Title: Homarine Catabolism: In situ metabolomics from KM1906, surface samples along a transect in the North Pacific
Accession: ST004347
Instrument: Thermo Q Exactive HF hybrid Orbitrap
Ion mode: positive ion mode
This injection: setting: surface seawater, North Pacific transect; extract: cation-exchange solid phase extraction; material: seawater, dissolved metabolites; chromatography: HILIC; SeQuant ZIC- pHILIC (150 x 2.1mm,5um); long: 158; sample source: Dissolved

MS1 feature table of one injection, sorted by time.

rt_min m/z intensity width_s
16.19 108.045 1.7e4 30
16.20 572.916 1.6e4 23
16.20 583.838 1.5e4 9
16.22 133.097 2.9e4 30
16.22 422.912 1.9e4 119
16.22 227.266 1.7e4 79
16.22 579.867 1.7e4 74
16.23 390.964 4.7e4 153
16.23 504.862 2.8e4 129
16.23 517.905 1.8e4 93
16.23 166.050 1.7e4 45
16.23 120.972 1.7e4 9
16.23 200.201 1.5e4 10
16.23 172.133 1.5e4 27
16.25 77.039 3.9e4 17
16.25 151.097 1.8e4 41
16.25 84.058 1.7e4 171
16.25 101.035 1.6e4 15
16.25 215.164 1.5e4 12
16.25 580.864 1.5e4 9
16.25 232.114 1.5e4 22
16.28 244.933 4.6e4 170
16.31 184.889 2.2e4 47
16.33 704.824 1.6e4 33
16.33 111.040 1.6e4 6
16.34 656.845 2.2e4 86
16.34 468.942 2.0e4 72
16.34 229.199 1.6e4 23
16.34 156.077 1.4e4 21
16.36 573.912 2.5e4 118
16.36 162.907 2.1e4 44
16.36 447.347 1.6e4 29
16.36 101.079 1.5e4 21
16.38 249.185 1.4e4 50
16.39 503.865 1.6e4 45
16.41 189.113 1.7e4 16
16.42 518.902 3.6e4 86
16.42 501.888 1.8e4 46
16.42 186.149 1.6e4 31
16.42 595.882 1.5e4 31
16.42 180.102 1.5e4 6
16.44 304.900 4.3e4 147
16.44 266.915 2.0e4 89
16.44 166.065 1.7e4 49
16.44 89.060 1.7e4 31
16.47 77.039 3.4e4 24
16.47 127.112 1.8e4 12
16.47 169.086 1.6e4 27
16.47 240.884 1.6e4 30
16.49 156.102 1.4e4 10
16.50 227.201 1.5e4 8
16.53 275.928 1.5e4 24
16.55 420.332 2.1e4 19
16.55 136.076 1.7e4 13
16.55 102.034 1.5e4 8
16.56 249.185 1.6e4 27
16.56 211.062 1.5e4 8
16.61 195.122 2.0e4 48
16.61 320.969 1.9e4 13
16.61 215.164 1.5e4 43
16.63 582.839 3.2e4 88
16.63 473.897 2.9e4 69
16.63 416.373 1.5e4 41
16.67 124.041 1.7e4 8
16.67 261.121 1.6e4 122
16.69 338.870 1.5e4 8
16.71 443.899 1.9e4 73
16.74 581.842 1.6e4 53
16.78 124.040 1.5e4 17
16.80 111.039 1.5e4 7
16.82 123.081 1.4e4 19
16.83 120.056 5.5e4 18
16.83 121.051 2.6e4 6
16.83 70.041 2.2e4 10
16.83 108.056 2.2e4 25
16.83 105.070 1.8e4 70
16.83 209.154 1.8e4 44
16.83 197.154 1.5e4 52
16.83 314.147 1.5e4 37
16.83 320.969 1.4e4 42
16.85 96.056 6.9e4 18
16.85 85.051 5.7e4 14
16.85 159.022 5.5e4 9
16.85 123.055 4.4e4 11
16.85 107.061 3.0e4 10
16.85 97.051 3.0e4 10
16.85 144.081 2.5e4 11
16.85 148.112 2.4e4 28
16.85 86.097 2.4e4 21
16.85 135.067 1.8e4 53
16.85 228.105 1.8e4 37
16.85 84.081 1.7e4 15
16.85 477.869 1.6e4 32
16.86 69.045 5.0e4 9
16.86 178.123 1.7e4 56
16.88 344.892 2.5e4 35
16.88 151.097 1.8e4 8
16.89 216.160 1.9e4 68
16.89 121.101 1.5e4 11
16.91 101.079 1.5e4 45
16.92 213.077 1.9e4 29
16.94 108.045 1.8e4 27
16.94 136.076 1.8e4 62
16.94 229.199 1.7e4 88
16.94 335.978 1.6e4 41
16.96 600.850 2.6e4 124
16.96 660.816 1.6e4 32
16.96 104.107 1.6e4 34
16.96 212.212 1.6e4 22
16.96 166.050 1.4e4 46
16.99 255.116 1.5e4 10
17.00 77.039 4.7e4 24
17.00 124.097 1.5e4 54
17.02 212.165 1.8e4 179
17.03 277.098 2.2e4 53
17.03 185.117 2.0e4 48
17.03 230.175 2.0e4 76
17.05 402.885 3.2e4 71
17.05 321.914 3.0e4 99
17.05 334.090 2.1e4 31
17.05 315.921 1.9e4 57
17.05 416.862 1.7e4 42
17.05 157.122 1.7e4 94
17.05 503.865 1.4e4 9
17.08 294.973 1.5e4 32
17.08 140.107 1.5e4 13
17.10 112.087 1.9e4 53
17.10 338.870 1.8e4 49
17.10 233.123 1.5e4 9
17.10 604.821 1.5e4 73
17.10 150.091 1.5e4 20
17.10 157.086 1.4e4 18
17.11 399.891 6.9e4 106
17.11 124.041 1.6e4 21
17.13 279.159 6.2e4 836
17.13 232.114 1.8e4 35
17.13 149.117 1.6e4 7
17.13 241.003 1.5e4 7
17.13 153.127 1.5e4 5
17.13 344.918 1.4e4 11
17.14 61.049 1.5e4 60
17.16 188.128 1.9e4 77
17.17 169.086 2.0e4 76
17.21 383.877 1.9e4 180
17.22 421.873 1.9e4 66
17.24 120.972 2.3e4 47
17.24 323.910 2.2e4 180
17.24 227.201 1.6e4 16
17.25 440.906 3.2e4 13
17.25 547.915 1.6e4 17
17.25 441.903 1.5e4 9
17.27 457.880 3.0e4 184
17.27 100.040 2.0e4 198
17.27 242.907 1.7e4 39
17.27 193.002 1.6e4 63
17.28 422.870 5.5e4 106
17.28 140.959 4.1e4 45
17.28 124.041 1.7e4 14
17.28 452.881 1.6e4 45
17.30 460.854 1.8e4 77
17.30 335.978 1.7e4 34
17.30 215.164 1.7e4 24
17.31 401.887 6.0e4 183
17.31 477.869 1.8e4 35
17.33 479.863 2.7e4 25
17.33 482.837 2.6e4 30
17.33 207.018 1.8e4 53
17.33 170.154 1.6e4 223
17.35 142.948 5.3e4 74
17.35 356.881 2.8e4 40
17.35 195.088 1.9e4 37
17.35 506.853 1.6e4 38
17.35 296.918 1.5e4 23
17.36 208.935 2.1e4 32
17.36 135.117 1.7e4 8
17.36 189.113 1.6e4 7
17.36 82.053 1.4e4 16
17.38 77.039 4.2e4 57
17.38 381.881 2.2e4 63
17.38 374.904 1.7e4 24
17.38 214.984 1.5e4 37
17.39 318.939 4.9e4 169
17.39 202.144 1.7e4 39
17.39 317.943 1.6e4 82
17.39 125.108 1.5e4 12
17.39 123.081 1.5e4 32
17.39 100.051 1.5e4 7
17.42 136.950 3.8e4 60
17.42 186.944 2.7e4 51
17.42 124.041 1.8e4 12
17.42 379.902 1.5e4 60
17.44 300.885 3.4e4 56
17.44 93.070 1.5e4 80
17.44 521.876 1.4e4 33
17.44 280.900 1.4e4 46
17.44 333.056 1.4e4 31
17.46 502.881 3.0e4 22
17.46 105.034 2.2e4 42
17.46 476.891 2.1e4 37
17.46 186.953 2.0e4 26
17.46 294.973 1.8e4 12
17.46 462.147 1.6e4 37
17.49 203.956 5.8e4 58
17.50 268.893 3.0e4 43
17.50 480.860 1.6e4 37
17.50 228.105 1.5e4 16
17.50 209.154 1.4e4 23
17.50 189.114 1.4e4 22
17.53 334.090 1.7e4 20
17.53 206.140 1.6e4 35
17.56 274.910 1.9e4 37
17.58 240.918 2.9e4 57
17.58 106.972 2.2e4 28
17.58 107.967 1.5e4 16
17.58 179.011 1.5e4 8
17.58 537.166 1.4e4 43
17.60 168.946 7.5e4 54
17.60 234.918 5.8e4 47
17.60 218.936 5.1e4 53
17.60 164.930 3.7e4 57
17.60 375.938 2.2e4 44
17.60 185.154 1.7e4 79
17.60 202.933 1.7e4 26
17.60 351.938 1.5e4 31
17.60 218.984 1.5e4 8
17.61 124.041 1.7e4 22
17.61 360.180 1.6e4 12
17.61 356.280 1.5e4 16
17.63 275.928 2.9e4 6
17.63 101.080 1.7e4 21
17.64 220.925 3.5e4 47
17.71 166.065 1.7e4 45
17.72 347.879 7.3e4 21
17.72 480.818 2.4e4 21
17.72 662.769 1.8e4 25
17.72 544.799 1.7e4 29
17.72 151.097 1.6e4 52
17.72 249.185 1.6e4 37
17.75 562.810 2.4e4 27
17.75 72.045 2.0e4 36
17.75 166.050 2.0e4 67
17.75 121.101 1.6e4 38
17.75 416.374 1.5e4 92
17.77 300.844 5.3e4 20
17.77 142.061 4.3e4 300
17.77 384.830 3.1e4 25
17.77 584.791 2.4e4 28
17.77 325.885 2.3e4 14
17.77 484.832 2.2e4 10
17.77 539.844 1.9e4 19
17.77 197.154 1.6e4 24
17.78 264.893 4.1e4 18
17.78 322.826 2.9e4 20
17.78 517.862 2.5e4 19
17.78 520.355 2.0e4 20
17.78 302.991 1.9e4 14
17.78 439.884 1.8e4 18
17.78 403.874 1.4e4 13
17.80 382.888 7.1e4 18
17.80 568.734 5.5e4 15
17.80 781.695 4.7e4 9
17.80 547.845 4.3e4 11
17.80 542.890 4.0e4 13
17.80 516.864 2.8e4 12
17.80 602.747 2.8e4 15
17.80 531.885 2.5e4 10
17.80 423.915 2.1e4 15
17.80 303.903 1.7e4 58
17.80 400.900 1.6e4 13
17.81 278.862 6.3e4 18
17.81 798.721 4.4e4 9
17.81 298.959 4.1e4 11
17.81 319.880 3.8e4 18
17.81 624.728 2.3e4 12
17.81 786.650 2.3e4 9
17.81 562.719 2.0e4 14
17.81 93.045 1.7e4 60
17.81 314.147 1.6e4 12
17.83 285.964 7.1e4 17
17.83 771.785 5.1e4 7
17.83 754.757 4.9e4 9
17.83 597.791 4.5e4 11
17.83 341.862 4.3e4 18
17.83 344.929 3.9e4 11
17.83 569.827 3.7e4 13
17.83 788.810 3.7e4 9
17.83 803.676 3.6e4 12
17.83 535.781 2.9e4 11
17.83 603.743 2.6e4 10
17.83 363.844 2.5e4 20
17.83 808.632 2.3e4 10
17.83 759.713 2.3e4 9
17.83 381.854 2.3e4 20
17.83 188.128 2.1e4 22
17.83 540.742 1.9e4 11
17.83 581.761 1.9e4 15
17.83 579.781 1.8e4 11
17.83 590.715 1.8e4 17
17.83 337.890 1.7e4 15
17.83 276.964 1.6e4 9
17.83 404.870 1.6e4 18
17.83 359.872 1.5e4 15
17.83 557.762 1.4e4 9
17.84 793.766 4.5e4 9
17.84 592.836 4.1e4 10
17.84 258.930 2.8e4 11
17.84 352.937 2.1e4 15
17.84 179.064 2.0e4 125
17.84 212.212 1.7e4 39
17.84 286.874 1.7e4 21
17.84 66.035 1.5e4 21
17.86 576.806 1.8e4 11
17.86 241.003 1.5e4 17
17.88 521.819 2.4e4 11
17.88 366.911 2.2e4 15
17.88 227.269 1.9e4 113
17.88 202.180 1.6e4 6
17.88 211.169 1.6e4 15
17.88 102.034 1.5e4 19
17.88 117.066 1.5e4 7
17.88 584.703 1.5e4 11
17.88 232.114 1.5e4 34
17.88 189.114 1.4e4 8
17.89 357.892 2.5e4 22
17.89 228.105 1.9e4 11
17.89 495.849 1.7e4 20
17.89 99.045 1.4e4 17
17.91 328.834 7.0e4 25
17.91 522.817 1.9e4 17
17.94 425.856 1.7e4 21
17.95 369.861 2.4e4 26
17.95 640.787 2.2e4 26
17.98 136.076 1.7e4 17
17.98 111.039 1.6e4 7
17.98 141.047 1.5e4 21
18.02 198.001 1.4e4 9
18.03 124.041 2.1e4 15
18.03 357.973 1.8e4 15
18.03 124.097 1.6e4 65
18.03 480.861 1.5e4 6
18.06 295.973 1.6e4 24
18.08 182.027 1.5e4 24
18.08 156.077 1.5e4 21
18.09 157.122 1.7e4 33
18.11 195.088 1.6e4 78
18.13 397.916 3.9e4 73
18.13 398.913 2.2e4 16
18.13 420.332 1.8e4 71
18.13 356.280 1.4e4 15
18.14 77.039 4.0e4 14
18.14 384.403 1.8e4 21
18.14 86.097 1.6e4 11
18.14 462.147 1.6e4 29
18.14 135.067 1.5e4 10
18.17 75.094 1.5e4 44
18.19 216.159 1.7e4 120
18.20 395.920 3.9e4 80
18.20 500.890 1.7e4 39
18.20 100.051 1.4e4 33
18.22 185.117 2.0e4 45
18.23 60.058 2.1e4 31
18.25 174.113 1.8e4 64
18.27 99.067 1.9e4 136
18.27 518.902 1.8e4 37
18.27 106.972 1.7e4 19
18.27 477.869 1.5e4 12
18.30 386.818 6.3e4 12
18.30 469.939 3.7e4 73
18.30 124.041 2.3e4 19
18.30 172.116 1.4e4 26
18.31 212.165 1.8e4 12
18.31 156.102 1.4e4 17
18.31 484.836 1.4e4 14
18.33 420.832 1.6e4 12
18.34 77.039 3.7e4 8
18.34 304.900 3.1e4 128
18.34 408.801 2.8e4 14
18.34 393.958 1.9e4 21
18.34 399.846 1.8e4 8
18.34 178.123 1.6e4 52
18.34 202.933 1.5e4 28
18.36 115.123 7.5e4 17
18.36 464.796 1.5e4 9
18.38 462.854 1.9e4 13
18.38 387.912 1.7e4 11
18.38 125.108 1.5e4 28
18.39 442.814 1.9e4 15
18.39 303.903 1.5e4 13
18.41 300.928 2.2e4 39
18.41 578.868 1.5e4 15
18.41 261.121 1.5e4 34
18.41 121.101 1.4e4 38
18.41 93.041 1.4e4 10
18.42 392.960 2.4e4 64
18.44 151.097 1.8e4 84
18.45 218.984 1.4e4 12
18.47 93.070 1.6e4 7
18.49 456.883 2.1e4 131
18.49 475.894 2.0e4 49
18.52 137.057 5.9e4 8
